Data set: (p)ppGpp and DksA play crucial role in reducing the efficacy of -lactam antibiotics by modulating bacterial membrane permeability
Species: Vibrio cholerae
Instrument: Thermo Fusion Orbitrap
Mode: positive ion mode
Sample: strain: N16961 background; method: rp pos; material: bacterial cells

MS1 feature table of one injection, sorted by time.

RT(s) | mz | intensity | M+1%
74 | 441.1109 | 9.9e3 | -
74 | 404.1274 | 6.3e3 | -
74 | 141.0547 | 4.4e3 | -
75 | 373.1049 | 2.9e4 | -
75 | 130.9652 | 2.1e4 | -
75 | 306.3004 | 1.2e4 | -
75 | 320.1453 | 9.6e3 | -
75 | 116.1071 | 7.7e3 | -
75 | 161.0961 | 7.0e3 | -
75 | 143.9968 | 6.9e3 | -
75 | 239.1490 | 4.9e3 | -
75 | 332.2796 | 4.8e3 | -
77 | 231.0976 | 3.7e4 | -
77 | 176.0554 | 1.3e4 | -
77 | 267.1320 | 1.1e4 | -
77 | 184.9856 | 6.9e3 | -
77 | 113.9638 | 5.8e3 | -
77 | 189.1121 | 4.3e3 | -
77 | 93.0128 | 4.0e3 | -
79 | 172.9770 | 1.7e4 | -
79 | 286.0898 | 1.0e4 | -
79 | 138.0550 | 4.2e3 | -
79 | 112.0839 | 4.1e3 | -
79 | 225.1487 | 3.9e3 | -
81 | 330.0731 | 3.8e4 | 14
81 | 125.0383 | 1.7e4 | -
81 | 84.0809 | 7.0e3 | -
81 | 184.0581 | 4.6e3 | -
82 | 148.0427 | 2.7e4 | -
82 | 320.3160 | 2.3e4 | -
82 | 158.0029 | 6.6e3 | -
82 | 193.1219 | 6.1e3 | -
82 | 221.0591 | 5.4e3 | -
84 | 168.0656 | 1.9e4 | -
84 | 172.0403 | 8.4e3 | -
84 | 309.0892 | 6.6e3 | -
84 | 382.1723 | 6.0e3 | -
86 | 104.0530 | 3.1e4 | -
86 | 131.0340 | 2.5e4 | -
86 | 680.1101 | 1.6e4 | -
86 | 141.0908 | 1.2e4 | -
86 | 236.0765 | 7.4e3 | -
86 | 103.0391 | 7.0e3 | -
86 | 352.0552 | 6.1e3 | -
86 | 285.2426 | 5.5e3 | -
86 | 702.0921 | 5.0e3 | -
86 | 223.1604 | 4.8e3 | -
86 | 303.1665 | 4.7e3 | -
86 | 172.1413 | 4.6e3 | -
86 | 136.0758 | 4.3e3 | -
86 | 428.3817 | 3.5e3 | -
88 | 171.0264 | 3.9e4 | -
88 | 251.0696 | 1.8e4 | -
88 | 232.9969 | 1.1e4 | -
88 | 255.1721 | 6.1e3 | -
88 | 81.0449 | 4.6e3 | -
88 | 242.2196 | 4.6e3 | -
89 | 220.0816 | 2.0e4 | -
89 | 304.1140 | 7.8e3 | -
89 | 121.0166 | 5.5e3 | -
89 | 115.0503 | 4.7e3 | -
89 | 199.1077 | 4.4e3 | -
89 | 139.1392 | 4.3e3 | -
91 | 183.1015 | 1.2e4 | -
91 | 265.2526 | 8.8e3 | -
91 | 374.1030 | 8.5e3 | -
91 | 255.1955 | 6.3e3 | -
91 | 166.0944 | 6.3e3 | -
91 | 152.0567 | 5.8e3 | -
91 | 176.9707 | 5.5e3 | -
91 | 229.1799 | 4.9e3 | -
91 | 111.0554 | 4.2e3 | -
91 | 257.2112 | 3.9e3 | -
93 | 97.0649 | 1.8e4 | -
93 | 240.1078 | 1.6e4 | -
93 | 240.1651 | 5.9e3 | -
93 | 216.1706 | 5.3e3 | -
93 | 187.1693 | 5.0e3 | -
93 | 142.0863 | 3.6e3 | -
95 | 205.0707 | 2.6e4 | -
95 | 163.0182 | 1.3e4 | -
95 | 187.0601 | 1.1e4 | -
95 | 187.0965 | 5.6e3 | -
95 | 250.2013 | 4.9e3 | -
97 | 381.1017 | 1.8e4 | -
97 | 115.0390 | 9.7e3 | -
97 | 173.1284 | 7.2e3 | -
97 | 197.1149 | 5.9e3 | -
97 | 207.2108 | 5.1e3 | -
97 | 297.2789 | 4.8e3 | -
98 | 274.0814 | 1.4e4 | -
98 | 311.0403 | 1.2e4 | -
98 | 205.1183 | 8.3e3 | -
98 | 175.0237 | 8.2e3 | -
98 | 74.0683 | 6.2e3 | -
98 | 236.9983 | 5.4e3 | -
98 | 141.0659 | 4.8e3 | -
100 | 175.0017 | 3.8e4 | -
100 | 138.0429 | 3.7e4 | -
100 | 210.0608 | 2.4e4 | -
100 | 234.0972 | 2.1e4 | -
100 | 433.2787 | 1.4e4 | -
100 | 276.9867 | 1.3e4 | -
100 | 220.9983 | 1.2e4 | -
100 | 147.0289 | 9.5e3 | -
100 | 291.9513 | 8.5e3 | -
100 | 351.0548 | 8.0e3 | -
100 | 449.1217 | 7.3e3 | -
100 | 250.1299 | 6.5e3 | -
100 | 262.9979 | 6.0e3 | -
100 | 112.0839 | 4.6e3 | -
102 | 224.0778 | 2.0e4 | -
102 | 129.0183 | 1.6e4 | -
102 | 298.1146 | 1.3e4 | -
102 | 181.1587 | 1.3e4 | -
102 | 224.1142 | 1.2e4 | -
102 | 419.2630 | 6.9e3 | -
102 | 139.0026 | 5.2e3 | -
102 | 157.0132 | 5.1e3 | -
102 | 251.2007 | 4.8e3 | -
102 | 181.0097 | 4.6e3 | -
102 | 96.0890 | 4.5e3 | -
104 | 247.1289 | 2.4e4 | -
104 | 237.2213 | 1.3e4 | -
104 | 182.1036 | 1.2e4 | -
104 | 286.2823 | 6.0e3 | -
104 | 83.0493 | 4.9e3 | -
104 | 272.2666 | 4.8e3 | -
105 | 129.0543 | 7.8e3 | -
105 | 320.1453 | 7.5e3 | -
105 | 464.1307 | 5.5e3 | -
105 | 207.1591 | 5.0e3 | -
105 | 139.0390 | 5.0e3 | -
107 | 180.0880 | 1.6e4 | -
107 | 275.1350 | 1.1e4 | -
107 | 183.1015 | 1.1e4 | -
107 | 122.0682 | 9.6e3 | -
107 | 108.0809 | 9.4e3 | -
107 | 137.0598 | 8.6e3 | -
107 | 243.2320 | 6.0e3 | -
107 | 179.1065 | 5.6e3 | -
107 | 179.1795 | 5.1e3 | -
107 | 111.0554 | 4.8e3 | -
107 | 203.1431 | 4.3e3 | -
107 | 161.1173 | 4.3e3 | -
109 | 111.0234 | 2.4e4 | -
109 | 281.0512 | 1.4e4 | -
109 | 229.2162 | 1.1e4 | -
109 | 155.0815 | 8.0e3 | -
109 | 159.1128 | 7.7e3 | -
109 | 193.1210 | 6.9e3 | -
109 | 211.1329 | 5.4e3 | -
109 | 138.0550 | 5.1e3 | -
109 | 93.0128 | 4.7e3 | -
109 | 139.1393 | 4.5e3 | -
111 | 152.0319 | 2.5e4 | -
111 | 246.1449 | 1.2e4 | -
111 | 331.2843 | 1.1e4 | -
111 | 344.0912 | 1.1e4 | -
111 | 139.1482 | 1.1e4 | -
111 | 281.2476 | 9.0e3 | -
111 | 203.1795 | 8.8e3 | -
111 | 239.2370 | 8.2e3 | -
111 | 241.1799 | 6.3e3 | -
111 | 163.1482 | 5.8e3 | -
111 | 194.1621 | 4.6e3 | -
113 | 290.1347 | 2.8e4 | -
113 | 159.0652 | 6.5e3 | -
113 | 469.0991 | 5.1e3 | -
113 | 128.1071 | 4.9e3 | -
114 | 390.1109 | 2.0e4 | -
114 | 141.0910 | 1.5e4 | -
114 | 213.1486 | 6.5e3 | -
114 | 161.9813 | 5.8e3 | -
114 | 141.0547 | 4.9e3 | -
114 | 280.0968 | 4.5e3 | -
114 | 175.1481 | 3.8e3 | -
116 | 208.0638 | 1.2e4 | -
116 | 71.0493 | 1.0e4 | -
116 | 131.1067 | 6.6e3 | -
116 | 129.0659 | 6.0e3 | -
116 | 235.1540 | 5.8e3 | -
116 | 97.0077 | 5.7e3 | -
116 | 468.1020 | 5.1e3 | -
116 | 272.2302 | 5.0e3 | -
116 | 253.1800 | 5.0e3 | -
116 | 201.1121 | 4.4e3 | -
116 | 321.3194 | 4.3e3 | -
116 | 241.2050 | 4.2e3 | -
116 | 245.9490 | 4.0e3 | -
118 | 391.1088 | 1.6e4 | -
118 | 266.0425 | 1.4e4 | -
118 | 235.2461 | 1.1e4 | -
118 | 149.1325 | 8.7e3 | -
118 | 270.0138 | 7.4e3 | -
118 | 373.0807 | 5.6e3 | -
118 | 383.1677 | 5.0e3 | -
118 | 105.0700 | 3.8e3 | -
120 | 158.1540 | 2.4e4 | -
120 | 134.9869 | 1.7e4 | -
